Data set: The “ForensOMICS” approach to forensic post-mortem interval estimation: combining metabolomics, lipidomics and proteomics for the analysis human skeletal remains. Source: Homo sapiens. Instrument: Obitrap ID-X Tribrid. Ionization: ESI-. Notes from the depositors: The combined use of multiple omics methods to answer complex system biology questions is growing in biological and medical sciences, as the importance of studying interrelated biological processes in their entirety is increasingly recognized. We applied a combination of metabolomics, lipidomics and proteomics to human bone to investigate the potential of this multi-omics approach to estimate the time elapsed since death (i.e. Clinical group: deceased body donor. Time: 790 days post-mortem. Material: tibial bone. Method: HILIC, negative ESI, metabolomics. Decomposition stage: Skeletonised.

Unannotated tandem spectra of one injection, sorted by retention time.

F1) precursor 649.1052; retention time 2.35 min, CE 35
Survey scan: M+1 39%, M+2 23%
100.002:88 129.913:69 165.040:100 229.124:86 488.135:92 611.953:88

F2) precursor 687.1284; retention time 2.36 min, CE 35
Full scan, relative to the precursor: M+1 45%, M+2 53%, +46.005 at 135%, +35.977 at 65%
125.045:63 225.007:76 283.781:47 552.335:70 608.407:100 642.381:69 669.471:50

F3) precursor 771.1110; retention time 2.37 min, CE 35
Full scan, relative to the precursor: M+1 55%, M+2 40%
99.047:25 100.886:30 100.933:100 115.920:67 119.116:31 124.988:38 139.004:34 142.916:28 143.142:34 146.978:42 158.974:69 232.827:41 281.724:41 501.730:44 576.530:49 724.924:50

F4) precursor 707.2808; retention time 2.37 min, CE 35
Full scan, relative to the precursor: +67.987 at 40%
97.882:74 120.895:74 172.143:95 199.203:71 219.040:71 226.280:75 233.976:82 254.087:82 372.446:91 420.953:100 431.993:88 544.684:79

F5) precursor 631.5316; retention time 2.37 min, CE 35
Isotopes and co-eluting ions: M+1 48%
151.089:18 299.258:100 420.077:18 461.474:18 528.706:23 550.777:20 623.371:26

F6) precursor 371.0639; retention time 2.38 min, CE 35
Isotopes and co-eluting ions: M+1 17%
63.896:23 138.055:18 144.925:20 174.950:19 221.925:20 223.027:22 240.151:18 325.273:100

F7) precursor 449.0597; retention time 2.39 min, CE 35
152.064:27 176.900:44 179.789:24 225.007:100 227.003:88 296.948:25 397.054:28

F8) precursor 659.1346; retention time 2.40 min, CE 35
80.080:10 91.022:23 158.974:12 208.870:12 223.027:61 225.024:20 249.937:12 332.385:11 363.656:12 371.208:12 375.239:21 470.269:14 480.295:100 481.297:71 612.391:40 613.395:68

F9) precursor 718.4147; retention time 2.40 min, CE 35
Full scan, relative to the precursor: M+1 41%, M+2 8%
174.956:90 384.150:79 673.369:100 704.404:78

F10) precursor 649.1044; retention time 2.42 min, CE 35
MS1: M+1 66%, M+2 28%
78.921:79 101.048:76 106.876:72 115.964:74 137.832:77 214.982:74 217.177:100 308.153:97 341.377:90 486.816:85 514.095:92

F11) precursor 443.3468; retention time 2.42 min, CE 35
83.991:38 87.116:46 96.020:37 102.956:100 110.975:59 148.825:36 238.930:83 260.882:58 393.063:33

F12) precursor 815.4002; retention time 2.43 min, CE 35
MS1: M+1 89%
88.910:14 100.933:73 109.853:15 115.920:44 137.135:21 158.974:100 178.907:23 223.992:24 330.359:24 353.358:23 540.863:26 690.617:24

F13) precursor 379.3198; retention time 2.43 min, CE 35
109.948:6 136.059:7 146.960:37 147.083:6 174.955:100 179.059:5 185.861:5 198.141:6 200.792:5 202.812:5 242.941:22 279.232:6 361.309:16 379.320:58

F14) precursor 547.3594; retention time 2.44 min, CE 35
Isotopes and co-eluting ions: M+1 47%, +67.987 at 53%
113.060:75 119.080:17 354.404:19 479.328:34 514.277:21 537.689:20 547.359:100

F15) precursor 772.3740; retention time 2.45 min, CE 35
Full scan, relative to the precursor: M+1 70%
100.933:75 115.920:43 134.899:19 158.974:100 165.991:21 230.753:25 311.891:24 462.284:59 594.382:94 726.477:75

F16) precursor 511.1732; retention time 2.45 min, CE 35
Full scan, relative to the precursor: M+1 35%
87.899:8 100.933:9 102.956:27 112.985:12 187.954:8 225.999:12 228.014:14 238.931:17 249.314:11 260.881:8 307.859:8 315.061:33 333.072:100 365.768:9 454.515:9 465.168:82

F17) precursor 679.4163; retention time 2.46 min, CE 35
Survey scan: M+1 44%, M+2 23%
80.872:15 85.037:17 113.060:26 161.210:18 212.076:15 232.862:15 277.129:29 401.687:15 457.177:16 679.418:100

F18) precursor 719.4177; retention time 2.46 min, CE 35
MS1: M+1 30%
132.962:56 181.230:55 208.945:58 211.856:67 322.198:66 344.728:65 395.969:60 483.210:70 673.367:100

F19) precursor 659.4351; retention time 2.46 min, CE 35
85.995:4 91.022:6 113.060:65 136.070:4 247.117:22 375.238:9 376.239:8 463.286:13 480.295:34 481.298:100 538.189:5 546.577:5 613.394:87

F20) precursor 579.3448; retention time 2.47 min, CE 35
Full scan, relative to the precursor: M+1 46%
112.985:5 136.002:3 149.096:7 164.978:4 255.138:20 311.200:19 316.100:3 347.048:3 399.942:3 417.241:10 512.788:4 579.346:100

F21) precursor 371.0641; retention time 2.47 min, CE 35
68.961:39 92.928:40 149.008:35 166.923:54 223.027:100 325.274:83

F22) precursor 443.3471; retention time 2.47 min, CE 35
84.044:24 102.956:100 104.928:30 110.975:40 170.943:25 208.987:26 260.881:27 320.236:27 437.532:28

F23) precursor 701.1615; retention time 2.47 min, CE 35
85.956:7 114.155:7 127.973:7 165.041:8 170.982:7 223.029:25 239.059:10 247.833:7 256.833:7 277.181:22 347.221:10 419.985:7 437.255:20 448.020:7 495.888:9 655.424:100

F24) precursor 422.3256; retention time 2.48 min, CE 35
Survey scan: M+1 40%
69.938:13 214.941:13 227.753:14 230.199:13 244.009:100 299.740:14 376.105:48

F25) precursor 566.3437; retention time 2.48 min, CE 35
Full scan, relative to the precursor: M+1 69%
99.101:30 107.148:29 138.983:36 163.935:38 281.247:100 299.256:28 388.732:35 412.286:34 506.324:97

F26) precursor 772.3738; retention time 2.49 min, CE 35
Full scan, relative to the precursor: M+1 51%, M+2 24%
100.933:61 101.038:8 115.920:38 124.900:13 158.974:100 279.988:14 364.682:13 532.808:12 595.383:32 727.478:26

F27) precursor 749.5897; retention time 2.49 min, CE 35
107.148:22 107.924:23 109.005:23 119.037:25 127.912:21 185.108:30 303.230:100 335.656:36 491.584:35

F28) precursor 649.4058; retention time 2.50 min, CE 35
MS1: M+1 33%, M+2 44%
107.907:11 124.960:14 139.908:11 247.117:11 265.096:13 365.229:11 450.418:10 649.407:100

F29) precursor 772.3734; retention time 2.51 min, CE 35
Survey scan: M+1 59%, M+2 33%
94.939:12 100.933:66 115.000:14 115.920:45 158.975:79 161.839:19 263.721:24 307.778:24 462.284:61 502.272:27 594.382:100 645.891:27 726.479:85 733.503:28

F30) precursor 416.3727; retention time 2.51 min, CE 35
84.009:17 126.995:23 143.049:23 262.086:100

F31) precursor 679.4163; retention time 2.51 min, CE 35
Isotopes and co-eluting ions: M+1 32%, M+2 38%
88.890:22 95.069:26 132.962:24 260.315:26 277.129:47 324.263:26 388.936:27 417.190:27 679.419:100

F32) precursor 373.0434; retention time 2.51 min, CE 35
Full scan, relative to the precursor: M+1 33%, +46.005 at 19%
91.022:42 148.180:45 158.142:43 174.955:67 202.030:36 357.013:100

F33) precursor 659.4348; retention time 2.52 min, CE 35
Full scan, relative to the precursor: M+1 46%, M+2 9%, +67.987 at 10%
113.060:100 247.117:33 375.237:4 376.240:8 463.286:4 480.295:17 481.298:52 613.394:47

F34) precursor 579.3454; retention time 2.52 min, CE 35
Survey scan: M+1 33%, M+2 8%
74.068:2 93.034:3 102.956:2 112.985:4 149.096:9 219.838:2 222.883:2 227.191:2 245.222:2 251.772:2 255.138:17 311.200:16 377.207:2 417.242:5 579.346:100

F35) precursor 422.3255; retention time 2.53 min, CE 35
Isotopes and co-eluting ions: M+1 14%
89.024:22 93.076:26 148.925:23 163.050:24 186.889:23 244.009:100 302.687:23 376.106:36 415.126:25

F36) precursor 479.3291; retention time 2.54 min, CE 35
78.958:7 81.982:5 113.060:7 123.009:6 183.962:5 256.249:6 278.233:6 317.317:6 339.976:6 479.328:100

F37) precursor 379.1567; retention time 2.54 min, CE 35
99.925:9 116.928:11 146.960:36 174.955:100 242.942:16 363.368:4 379.157:34

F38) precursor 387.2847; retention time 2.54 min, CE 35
136.990:17 149.009:20 211.029:17 229.154:16 247.011:16 273.900:19 282.895:15 341.304:100 355.052:18 366.138:18

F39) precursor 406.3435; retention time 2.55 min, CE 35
80.965:90 101.969:28 118.029:25 132.912:23 189.148:25 256.054:22 267.919:25 332.269:100

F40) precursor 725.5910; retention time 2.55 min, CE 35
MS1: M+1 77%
91.991:18 98.995:16 149.887:15 166.004:15 279.234:100 368.852:17 385.447:18 411.045:17 483.239:17 520.429:16

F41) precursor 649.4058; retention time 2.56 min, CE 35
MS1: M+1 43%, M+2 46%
110.842:16 113.060:18 317.967:15 363.966:15 419.351:18 430.215:14 453.882:14 466.559:16 512.196:13 513.037:15 521.669:13 545.429:14 545.573:14 557.615:16 649.407:100

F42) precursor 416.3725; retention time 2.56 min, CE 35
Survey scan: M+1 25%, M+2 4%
84.008:13 126.995:19 143.049:21 262.086:100

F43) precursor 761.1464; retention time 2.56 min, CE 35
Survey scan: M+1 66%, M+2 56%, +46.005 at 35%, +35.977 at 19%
111.144:19 115.959:19 139.082:23 202.860:24 223.027:70 225.006:79 239.058:30 274.950:32 281.835:38 299.025:100 455.033:29 477.939:30 512.987:39 537.380:30

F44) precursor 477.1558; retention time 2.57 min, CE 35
136.847:15 168.132:15 223.867:16 335.310:15 337.271:34 477.156:100

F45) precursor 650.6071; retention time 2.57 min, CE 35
122.011:34 174.955:35 175.822:32 248.846:28 253.194:31 279.232:100 315.038:31 391.448:38 406.262:42 472.185:35 474.811:31 510.769:34

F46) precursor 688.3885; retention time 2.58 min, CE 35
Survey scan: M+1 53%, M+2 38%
87.026:29 102.016:28 112.985:36 113.060:100 150.112:33 169.056:30 215.838:28 277.128:44 323.072:29 332.875:35 339.273:43 371.870:33 396.101:31 553.337:77 643.387:52

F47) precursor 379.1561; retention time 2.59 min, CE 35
99.925:11 100.933:5 116.928:20 146.960:37 174.955:100 229.784:5 242.942:21 379.156:32

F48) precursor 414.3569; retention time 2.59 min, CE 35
70.056:78 103.987:81 124.990:100 125.023:80 275.780:79 305.274:85

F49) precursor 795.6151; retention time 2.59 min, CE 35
91.046:4 125.061:6 126.975:5 227.845:6 258.794:6 349.758:7 385.284:7 419.351:100 487.043:8

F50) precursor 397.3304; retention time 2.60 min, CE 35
85.871:24 95.016:29 100.101:27 145.935:33 260.872:100 303.242:29 333.072:33 351.082:66 379.319:39

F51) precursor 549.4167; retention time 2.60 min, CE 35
81.908:8 96.960:12 101.995:11 140.130:11 152.152:10 157.982:11 218.100:9 234.758:12 420.354:22 549.417:100
